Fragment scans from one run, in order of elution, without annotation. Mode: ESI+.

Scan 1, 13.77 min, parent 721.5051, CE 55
[
57.071 / 86
58.066 / 164
59.061 / 1000
60.056 / 124
71.086 / 44
178.078 / 48
179.085 / 52
304.868 / 43
327.078 / 60
383.140 / 39
]

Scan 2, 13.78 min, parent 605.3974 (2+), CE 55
[
149.023 / 209
178.078 / 174
179.002 / 183
179.086 / 428
187.101 / 75
197.012 / 1000
205.111 / 371
209.975 / 85
215.023 / 277
220.028 / 116
222.992 / 548
223.122 / 122
226.253 / 131
228.127 / 87
241.002 / 975
246.008 / 123
264.018 / 195
304.878 / 75
309.137 / 182
327.148 / 167
335.117 / 127
353.127 / 394
]

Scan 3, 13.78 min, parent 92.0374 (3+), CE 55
[
50.039 / 141
52.019 / 1000
52.265 / 110
55.796 / 113
57.807 / 121
65.039 / 201
65.798 / 119
65.886 / 160
65.932 / 163
65.995 / 126
74.323 / 143
74.380 / 126
74.412 / 116
85.325 / 129
89.003 / 142
95.050 / 123
117.960 / 621
118.968 / 184
140.975 / 125
148.423 / 121
202.674 / 179
202.685 / 746
]

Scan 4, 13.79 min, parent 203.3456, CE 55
[
71.935 / 451
74.072 / 422
81.045 / 510
110.072 / 547
120.056 / 940
121.076 / 625
122.071 / 1000
134.071 / 994
135.067 / 674
136.087 / 523
149.082 / 599
161.082 / 670
162.103 / 901
163.098 / 866
175.097 / 452
190.076 / 541
]

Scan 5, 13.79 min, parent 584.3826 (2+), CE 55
[
81.070 / 99
95.086 / 80
102.092 / 82
105.034 / 1000
131.001 / 77
143.000 / 104
145.016 / 107
149.023 / 132
166.979 / 75
168.980 / 107
194.974 / 126
196.974 / 557
198.970 / 107
203.771 / 74
212.984 / 98
214.985 / 337
219.990 / 99
235.027 / 122
238.964 / 82
280.264 / 76
312.297 / 117
326.980 / 71
]

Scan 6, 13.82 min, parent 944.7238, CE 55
[
147.117 / 34
233.037 / 40
251.047 / 132
327.078 / 1000
328.082 / 76
383.141 / 500
384.144 / 35
439.203 / 299
440.206 / 35
495.266 / 103
]

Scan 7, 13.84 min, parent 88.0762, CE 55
[
58.066 / 5
70.066 / 31
88.076 / 1000
]

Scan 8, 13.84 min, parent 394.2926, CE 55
[
57.071 / 102
58.074 / 46
71.086 / 76
120.081 / 46
121.029 / 74
122.032 / 41
149.024 / 1000
150.027 / 924
151.028 / 454
152.031 / 81
]

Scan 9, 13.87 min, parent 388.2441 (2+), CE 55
[
57.071 / 249
68.349 / 66
68.390 / 65
71.086 / 134
83.864 / 65
88.304 / 63
95.086 / 97
105.034 / 66
149.023 / 161
164.926 / 69
164.985 / 87
165.070 / 229
166.073 / 106
167.086 / 1000
177.070 / 113
194.073 / 61
195.081 / 655
202.400 / 60
204.153 / 311
205.076 / 131
304.880 / 151
318.853 / 60
]

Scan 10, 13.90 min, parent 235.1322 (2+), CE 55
[
51.738 / 186
57.071 / 289
60.929 / 200
65.731 / 191
65.863 / 191
65.960 / 259
67.055 / 266
68.626 / 194
68.644 / 227
71.415 / 244
74.467 / 197
77.664 / 225
80.975 / 203
97.657 / 199
114.103 / 204
172.458 / 196
192.124 / 224
203.199 / 578
203.211 / 604
207.909 / 203
304.871 / 1000
414.247 / 198
]

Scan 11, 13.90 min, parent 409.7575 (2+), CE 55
[
57.071 / 778
62.966 / 186
71.086 / 697
71.267 / 198
71.321 / 184
71.382 / 170
71.405 / 165
74.388 / 197
74.493 / 183
77.399 / 182
77.505 / 161
109.454 / 214
124.996 / 178
166.985 / 538
189.006 / 238
202.817 / 1000
203.835 / 168
208.876 / 176
224.510 / 205
304.879 / 756
397.330 / 191
478.335 / 218
]

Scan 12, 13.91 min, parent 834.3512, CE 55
[
65.911 / 109
65.948 / 88
73.064 / 86
117.859 / 86
127.992 / 92
136.903 / 82
147.001 / 94
178.078 / 483
179.086 / 1000
180.089 / 172
203.114 / 626
282.859 / 93
304.874 / 391
307.112 / 96
]

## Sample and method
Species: Bacteroides thetaiotaomicron
MS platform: Thermo Q-Exactive HF
Sample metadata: strain: ATCC 29148; method: Fmoc-derivatization-LC-HRMS; treatment: 13C-labelled inulin tracer; time: 24 h; material: microbial cells; sample source: Bacteroides thetaiotaomicron cells
Dataset: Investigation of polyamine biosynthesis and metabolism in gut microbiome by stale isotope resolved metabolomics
